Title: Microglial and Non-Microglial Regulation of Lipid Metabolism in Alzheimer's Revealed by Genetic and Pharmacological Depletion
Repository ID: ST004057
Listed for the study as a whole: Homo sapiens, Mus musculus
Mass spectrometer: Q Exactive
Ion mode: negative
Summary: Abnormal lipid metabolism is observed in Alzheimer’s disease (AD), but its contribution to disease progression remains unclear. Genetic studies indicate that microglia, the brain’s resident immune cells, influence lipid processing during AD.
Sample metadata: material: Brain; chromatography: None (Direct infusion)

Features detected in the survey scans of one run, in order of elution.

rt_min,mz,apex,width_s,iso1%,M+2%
1.76,992.918,1.5e4,6,-,-
1.76,795.530,1.1e4,3,-,-
1.76,730.561,7.1e3,4,-,-
1.76,895.577,7.0e3,4,-,-
1.76,504.954,6.9e3,5,-,-
1.76,543.375,5.8e3,8,-,-
1.77,830.517,2.3e4,3,-,-
1.77,734.531,1.3e4,6,-,-
1.77,680.507,1.3e4,6,-,-
1.77,824.527,9.5e3,5,-,-
1.77,823.540,7.1e3,5,-,-
1.77,770.565,6.5e3,6,-,-
1.77,532.369,5.8e3,10,-,-
1.79,683.467,8.6e3,10,-,-
1.79,681.440,7.4e3,17,-,-
1.79,904.513,6.8e3,8,-,-
1.79,820.602,6.4e3,12,-,-
1.79,890.680,6.0e3,4,-,-
1.79,913.460,5.9e3,4,-,-
1.79,746.557,5.2e3,4,-,-
1.79,549.244,4.5e3,4,-,-
1.79,641.525,4.4e3,4,-,-
1.80,639.297,6.3e3,17,-,-
1.80,877.528,5.6e3,9,-,-
1.80,820.639,4.7e3,4,-,-
1.81,752.555,1.1e4,10,-,-
1.81,599.423,9.6e3,3,-,-
1.81,874.649,9.5e3,12,-,-
1.81,908.636,8.5e3,10,-,-
1.81,655.504,7.6e3,5,-,-
1.81,772.582,6.6e3,3,-,-
1.81,579.445,6.3e3,5,-,-
1.81,879.497,6.0e3,6,-,-
1.81,522.962,5.9e3,7,-,-
1.81,893.617,5.9e3,3,-,-
1.81,859.658,5.4e3,5,-,-
1.81,661.543,4.9e3,7,-,-
1.82,798.555,4.2e4,12,-,-
1.82,595.271,9.3e3,25,-,-
1.82,921.925,6.5e3,2,-,-
1.86,519.161,5.1e3,5,-,-
1.87,795.592,4.5e3,5,-,-
1.87,903.520,4.0e3,3,-,-
1.88,715.563,6.7e3,7,-,-
1.88,902.635,4.9e3,6,-,-
1.89,895.577,6.9e3,14,-,-
1.89,623.282,5.3e3,6,-,-
1.90,772.581,4.8e3,2,-,-
1.91,776.553,1.9e4,6,-,-
1.91,795.530,1.3e4,4,-,-
1.91,813.517,1.3e4,3,-,-
1.91,763.521,1.1e4,9,-,-
1.91,582.434,8.9e3,3,-,-
1.91,751.425,8.0e3,16,-,-
1.91,895.483,7.6e3,17,-,-
1.91,845.606,7.1e3,3,-,-
1.91,760.582,6.9e3,4,-,-
1.91,578.263,6.6e3,15,-,-
1.91,689.482,6.4e3,4,-,-
1.91,655.504,6.1e3,7,-,-
1.91,770.566,5.7e3,5,-,-
1.91,535.192,5.2e3,19,-,-
1.92,787.527,3.2e4,4,-,-
1.92,725.449,2.6e4,3,-,-
1.92,815.553,1.3e4,2,-,-
1.92,537.244,1.0e4,27,-,-
1.92,659.517,9.4e3,4,-,-
1.92,877.623,9.1e3,4,-,-
1.92,944.507,8.3e3,16,-,-
1.92,856.496,8.2e3,12,-,-
1.92,551.224,7.6e3,13,-,-
1.92,735.551,7.4e3,5,-,-
1.92,821.466,6.8e3,15,-,-
1.92,845.543,6.6e3,9,-,-
1.92,923.609,6.4e3,13,-,-
1.92,898.505,6.3e3,7,-,-
1.92,599.316,5.8e3,10,-,-
1.92,573.481,5.8e3,6,-,-
1.92,779.477,5.6e3,13,-,-
1.92,511.192,5.3e3,6,-,-
1.92,651.472,5.1e3,4,-,-
1.92,913.460,4.8e3,8,-,-
1.92,563.223,4.6e3,4,-,-
1.93,831.546,9.9e3,7,-,-
1.93,808.560,9.9e3,2,65,-
1.93,784.483,8.6e3,11,-,-
1.93,818.579,7.7e3,7,-,-
1.93,533.213,6.3e3,9,-,-
1.94,900.482,5.2e3,5,-,-
1.96,851.493,9.0e3,12,-,-
1.97,509.249,6.3e3,15,-,-
1.98,798.555,3.0e4,4,-,-
1.98,787.527,2.6e4,16,-,-
1.98,874.650,6.5e3,9,-,-
1.98,792.565,5.6e3,12,-,-
1.98,831.521,4.8e3,4,-,-
1.98,831.485,4.5e3,6,-,-
1.99,661.543,6.0e3,12,-,-
1.99,758.566,4.5e3,12,-,-
2.00,798.556,3.1e4,14,-,-
2.00,823.540,7.3e3,4,-,-
2.00,952.929,7.0e3,4,-,-
2.00,872.634,6.9e3,6,-,-
2.00,747.432,6.4e3,23,-,-
2.00,583.428,5.7e3,4,-,-
2.00,847.502,5.6e3,4,-,-
2.00,873.593,5.5e3,4,-,-
2.00,643.551,5.0e3,5,-,-
2.00,889.667,7.1e3,5,-,-
2.00,772.581,7.1e3,6,-,-
2.00,800.562,6.6e3,5,-,-
2.00,543.375,6.4e3,3,-,-
2.00,820.639,5.1e3,6,-,-
2.00,500.275,3.9e3,4,-,-
2.00,623.282,3.9e3,5,-,-
2.03,902.634,4.7e3,5,-,-
2.06,920.922,6.5e4,3,-,-
2.06,986.912,5.4e4,3,-,-
2.06,954.923,5.1e4,3,21,-
2.06,854.930,4.3e4,3,-,-
2.06,820.929,4.2e4,2,-,-
2.06,886.840,4.0e4,3,-,-
2.06,754.938,3.9e4,2,-,-
2.06,654.944,2.9e4,2,-,-
2.06,720.936,2.4e4,3,-,-
2.06,920.842,2.4e4,3,-,-
2.06,554.951,2.4e4,2,-,-
2.06,886.919,2.0e4,4,-,-
2.06,870.925,2.0e4,3,-,-
2.06,968.940,1.9e4,2,-,-
2.06,804.934,1.9e4,4,-,-
2.06,530.299,1.6e4,4,-,-
2.06,598.429,1.5e4,3,-,-
2.06,992.919,1.5e4,3,-,-
2.06,688.946,1.5e4,4,-,-
2.06,934.938,1.5e4,5,-,-
2.06,786.847,1.4e4,2,-,-
2.06,952.929,1.3e4,3,-,-
2.06,582.434,1.2e4,4,-,-
2.06,510.377,1.1e4,3,-,-
2.06,926.929,1.1e4,7,-,-
2.06,953.835,9.9e3,5,-,-
2.06,820.850,9.4e3,4,-,-
2.06,511.371,8.6e3,3,-,-
2.06,579.445,8.2e3,9,-,-
2.06,539.223,7.3e3,27,-,-
2.06,522.962,7.1e3,12,-,-
2.06,898.505,7.0e3,6,-,-
2.06,681.500,6.9e3,12,-,-
2.06,775.484,6.7e3,6,-,-
2.06,521.249,6.0e3,10,-,-
2.07,944.506,6.9e3,5,-,-
2.07,536.978,6.7e3,18,-,-
2.07,525.207,4.2e3,4,-,-
2.07,838.536,7.6e3,2,-,-
2.07,683.467,6.5e3,8,-,-
2.07,913.460,5.0e3,6,-,-
2.07,670.588,4.7e3,3,-,-
2.08,845.543,4.5e3,3,-,-
2.08,877.529,4.4e3,4,-,-
2.08,601.970,3.3e3,6,-,-
2.09,530.372,6.5e3,15,-,-
2.09,876.482,6.0e3,5,-,-
2.09,639.297,4.8e3,10,-,-
2.09,681.441,4.6e3,6,-,-
2.10,511.228,5.3e3,9,-,-
2.10,823.540,5.0e3,5,-,-
2.11,625.317,6.5e3,29,-,-
2.11,565.239,5.6e3,7,-,-
2.11,877.669,4.3e3,7,-,-
2.14,748.522,2.5e4,8,-,-
2.14,752.555,4.9e3,6,-,-
2.14,861.545,4.5e3,9,-,-
2.14,801.481,3.9e3,4,-,-
2.14,873.519,3.9e3,5,-,-
2.14,505.203,6.0e3,12,-,-
2.15,643.552,3.9e3,3,-,-
2.17,923.608,3.5e3,5,-,-
2.18,855.520,4.7e3,6,-,-
2.18,864.614,4.2e3,5,-,-
2.18,623.282,4.1e3,5,-,-
2.19,986.912,4.9e4,2,-,-
2.19,820.929,3.6e4,2,-,-
2.19,970.916,2.0e4,3,-,-
2.19,554.951,1.9e4,3,-,-
2.19,588.953,1.2e4,3,-,-
2.19,921.925,1.0e4,2,-,-
2.19,604.948,8.3e3,4,-,-
2.19,786.847,7.2e3,5,-,-
2.19,833.502,6.1e3,12,-,-
2.19,800.562,5.6e3,6,-,-
2.19,561.403,5.5e3,5,-,-
2.19,509.176,5.4e3,20,-,-
2.19,556.314,4.8e3,2,-,-
2.20,581.271,4.8e3,5,-,-
2.21,845.543,5.1e3,17,-,-
2.21,533.213,4.6e3,7,-,-
2.23,809.562,4.3e3,8,-,-
2.23,684.603,4.1e3,3,-,-
2.23,877.528,4.1e3,7,-,-
2.24,735.551,5.0e3,6,-,-
2.25,746.557,5.6e3,5,-,-
2.26,830.624,6.6e3,4,-,-
2.26,870.618,6.5e3,4,-,-
2.26,781.512,6.1e3,12,-,-
2.26,523.192,5.4e3,5,-,-
2.26,754.494,5.4e3,5,-,-
2.26,563.223,5.4e3,8,-,-
2.26,715.566,4.6e3,4,-,-
2.26,879.521,4.4e3,3,-,-
2.27,539.223,7.6e3,21,-,-
2.27,522.962,6.2e3,5,-,-
2.27,535.192,6.1e3,7,-,-
2.27,643.551,5.8e3,3,-,-
2.27,525.207,5.5e3,6,-,-
2.27,595.410,4.3e3,3,-,-
2.28,822.559,1.3e4,6,-,-
2.28,843.590,5.8e3,4,-,-
2.29,549.228,6.6e3,12,-,-
2.29,578.263,6.4e3,3,-,-
2.29,876.482,6.4e3,7,-,-
2.29,751.425,6.2e3,17,-,-
2.29,754.512,5.9e3,8,-,-
2.29,849.593,5.0e3,4,-,-
2.30,818.605,6.1e3,12,-,-
2.31,942.804,9.7e3,4,-,-
2.31,507.161,7.7e3,38,-,-
2.31,911.463,7.1e3,43,-,-
2.31,641.524,7.0e3,12,-,-
2.31,582.294,7.0e3,3,-,-
2.32,775.484,9.1e3,7,-,-
2.33,799.484,2.6e4,5,-,-
2.33,793.557,2.0e4,6,-,-
2.33,795.529,1.9e4,6,-,-
2.33,776.546,1.8e4,6,-,-
2.33,685.587,1.5e4,5,-,-
2.33,836.469,1.0e4,12,-,-
2.33,855.520,1.0e4,3,-,-
2.33,904.513,8.1e3,7,-,-
2.33,895.577,8.0e3,8,-,-
2.33,681.500,7.6e3,12,-,-
2.33,779.477,7.5e3,7,-,-
2.34,805.512,2.4e4,10,-,-
2.34,886.441,1.5e4,5,-,-
2.34,872.589,1.2e4,7,-,-
2.34,898.505,7.9e3,12,-,-
2.35,824.494,7.9e4,5,-,-
2.35,681.471,7.8e4,3,34,33
2.35,631.504,7.5e4,4,32,31
2.35,832.604,7.5e4,6,52,-
2.35,816.572,7.3e4,4,45,-
2.35,581.431,7.2e4,2,37,23
2.35,629.488,7.1e4,4,32,28
2.35,760.510,7.1e4,3,32,-
2.35,738.504,7.0e4,3,52,31
2.35,886.603,6.8e4,3,48,-
2.35,777.561,6.6e4,5,-,-
2.35,798.480,6.4e4,5,-,-
2.35,821.542,6.3e4,3,62,26
2.35,720.937,6.2e4,3,-,-
2.35,836.633,6.0e4,8,-,-
2.35,554.951,5.8e4,4,-,-
2.35,736.390,5.7e4,5,37,17
2.35,920.843,5.7e4,3,-,-
2.35,657.519,5.7e4,4,50,-
2.35,970.916,5.6e4,4,-,-
2.35,754.572,5.5e4,3,50,-
2.35,893.486,5.5e4,5,37,26
2.35,756.588,5.4e4,3,29,-
2.35,870.925,5.3e4,3,-,-
2.35,886.919,5.1e4,4,-,-
2.35,866.542,5.1e4,4,37,-
2.35,736.502,5.0e4,8,55,-
2.35,763.549,5.0e4,4,57,-
2.35,863.561,5.0e4,4,50,-
2.35,793.595,5.0e4,4,61,-
2.35,909.545,4.9e4,4,56,-
2.35,530.299,4.7e4,3,-,-
2.35,679.503,4.6e4,4,59,-
2.35,544.315,4.6e4,3,-,-
2.35,934.938,4.5e4,4,-,-
2.35,875.925,4.5e4,5,-,-
2.35,784.501,4.5e4,6,47,-
2.35,780.527,4.4e4,6,58,34
2.35,865.497,4.3e4,4,45,-
2.35,892.925,4.2e4,5,-,-
2.35,806.566,4.2e4,3,-,-
2.35,958.916,4.0e4,4,-,-
2.35,758.485,4.0e4,5,45,-
2.35,804.934,3.9e4,6,-,-
2.35,881.514,3.9e4,4,-,-
2.35,904.927,3.8e4,4,-,-
2.35,812.537,3.8e4,5,43,-
2.35,952.929,3.8e4,3,-,-
2.35,926.929,3.7e4,4,-,-
2.35,876.619,3.6e4,4,50,-
2.35,882.527,3.5e4,8,-,-
2.35,829.512,3.5e4,10,72,-
2.35,752.497,3.4e4,10,47,22
2.35,968.940,3.4e4,4,-,-
2.35,942.922,3.4e4,3,-,-
2.35,721.500,3.3e4,4,-,-
2.35,868.947,3.3e4,5,-,-
2.35,688.946,3.2e4,4,-,-
2.35,823.523,3.2e4,5,-,-
2.35,737.486,3.1e4,4,-,-
2.35,800.495,3.1e4,9,-,-
2.35,809.503,3.1e4,9,-,-
2.35,902.598,3.1e4,6,56,-
2.35,858.618,2.9e4,5,-,-
2.35,892.613,2.9e4,3,-,-
2.35,850.605,2.9e4,3,24,-
2.35,854.516,2.9e4,3,-,-
2.35,795.567,2.9e4,3,-,-
2.35,782.563,2.9e4,4,-,-
2.35,943.504,2.8e4,3,52,-
2.35,737.533,2.8e4,3,-,-
2.35,820.463,2.7e4,5,-,-
2.35,767.396,2.7e4,6,-,-
2.35,619.285,2.7e4,4,-,-
2.35,842.623,2.7e4,10,57,-
2.35,500.276,2.6e4,3,-,-
2.35,838.624,2.6e4,6,77,-
2.35,830.543,2.5e4,8,-,-
2.35,820.621,2.5e4,5,-,-
2.35,528.306,2.4e4,3,-,-
2.35,627.376,2.4e4,5,-,-
2.35,769.499,2.4e4,6,-,-
2.35,603.473,2.4e4,4,-,-
2.35,850.567,2.4e4,3,-,-
2.35,823.559,2.4e4,8,-,-
2.35,814.550,2.3e4,5,-,-
2.35,976.925,2.3e4,3,-,-
2.35,626.525,2.2e4,7,-,-
2.35,535.230,2.2e4,9,-,-
2.35,821.625,2.1e4,5,-,-
2.35,632.445,2.1e4,4,-,-
2.35,850.514,2.1e4,3,-,-
2.35,872.516,2.0e4,4,-,-
2.35,832.512,2.0e4,6,-,-
2.35,842.586,2.0e4,6,165,-
2.35,820.850,2.0e4,5,-,-
2.35,874.486,1.9e4,4,-,-
2.35,881.536,1.9e4,5,-,-
2.35,916.506,1.9e4,5,-,-
2.35,833.643,1.9e4,5,-,-
2.35,894.573,1.8e4,7,-,-
2.35,780.469,1.8e4,5,-,-
2.35,876.583,1.8e4,4,-,-
2.35,832.498,1.8e4,10,-,-
2.35,861.545,1.7e4,4,-,-
2.35,846.498,1.7e4,7,-,-
2.35,922.605,1.7e4,6,-,-
2.35,876.526,1.7e4,10,-,-
2.35,590.497,1.7e4,8,-,-
2.35,515.348,1.7e4,5,-,-
2.35,918.593,1.7e4,7,-,-
2.35,866.516,1.6e4,3,-,-
2.35,830.482,1.6e4,4,-,-
2.35,654.556,1.6e4,7,-,-
2.35,809.588,1.6e4,6,-,-
2.35,524.296,1.6e4,6,-,-
2.35,876.665,1.6e4,11,-,-
2.35,709.454,1.6e4,7,-,-
2.35,734.531,1.6e4,8,-,-
2.35,902.634,1.5e4,2,-,-
2.35,872.634,1.5e4,9,-,-
2.35,874.650,1.5e4,4,-,-
2.35,655.504,1.5e4,3,-,-
2.38,856.496,7.2e3,5,-,-
2.38,818.579,6.5e3,2,-,-
2.38,772.581,5.3e3,4,-,-
2.39,659.547,8.9e3,65,-,-
2.39,754.512,6.7e3,2,-,-
2.39,525.207,5.1e3,4,-,-
2.42,595.250,3.7e3,3,-,-
2.43,631.541,4.7e3,4,-,-
2.44,718.530,6.5e3,8,-,-
2.44,563.223,4.3e3,4,-,-
2.48,787.526,2.9e4,3,-,-
2.48,986.912,2.6e4,3,-,-
2.48,813.540,8.2e3,3,-,-
2.48,758.566,8.2e3,3,-,-
2.48,832.513,8.0e3,4,-,-
2.48,659.516,7.7e3,5,-,-
2.48,952.928,7.4e3,2,-,-
2.48,992.918,7.3e3,4,-,-
2.48,543.375,7.2e3,4,-,-
2.48,786.847,5.8e3,7,-,-
2.48,770.566,5.0e3,6,-,-
2.48,854.930,2.7e4,3,-,-
2.48,820.929,2.4e4,3,-,-
2.48,763.549,2.1e4,5,-,-
2.48,754.937,1.9e4,3,-,-
2.48,804.934,1.2e4,3,-,-
2.48,953.835,1.1e4,3,-,-
2.48,720.936,1.1e4,3,-,-
2.48,507.233,1.0e4,17,-,-
2.48,792.565,8.9e3,2,-,-
2.48,765.536,8.0e3,5,-,-
